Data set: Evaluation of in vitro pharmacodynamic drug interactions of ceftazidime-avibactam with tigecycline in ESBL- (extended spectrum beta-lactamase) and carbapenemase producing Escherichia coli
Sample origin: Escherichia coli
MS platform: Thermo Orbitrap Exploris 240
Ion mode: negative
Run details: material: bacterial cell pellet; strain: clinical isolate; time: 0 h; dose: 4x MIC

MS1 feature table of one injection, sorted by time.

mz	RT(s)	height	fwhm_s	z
61.0182	720	2.2e6	5	-
99.0089	720	1.7e6	5	1
257.0281	720	1.3e6	6	1
201.9971	720	1.3e6	8	1
216.9447	720	1.1e6	8	1
171.0066	720	4.9e5	6	-
273.0020	720	3.1e5	6	1
199.0226	720	2.1e5	9	-
300.9919	720	1.7e5	8	1
217.9449	720	1.5e5	8	-
397.0371	720	1.2e5	5	1
294.9839	720	1.2e5	8	-
99.0089	722	1.3e6	4	-
117.0230	722	4.2e5	5	-
61.0182	722	2.2e6	2	-
146.9661	722	1.2e6	5	-
117.0026	723	2.3e5	4	-
229.0120	724	3.8e5	6	1
101.0245	724	3.1e5	2	-
61.0181	724	2.1e6	2	-
145.0144	724	7.9e5	2	-
401.0164	724	1.4e5	8	1
61.0183	725	2.1e6	3	-
347.0404	725	9.4e5	6	1
145.0144	726	1.7e6	2	1
134.8948	726	1.2e6	2	-
101.0245	726	6.7e5	3	1
168.9910	726	7.7e4	6	-
628.0562	727	5.4e5	5	1
302.5338	727	5.2e5	5	1
644.0301	727	1.9e5	6	1
67.3423	727	1.4e5	2	-
636.0433	727	8.6e4	4	1
61.0182	727	2.0e6	2	-
155.0020	727	5.4e5	5	1
106.0412	727	1.0e5	2	-
303.0355	727	8.8e4	5	2
158.9393	728	3.0e5	24	-
313.9312	729	1.1e5	24	-
276.9886	729	7.4e4	5	-
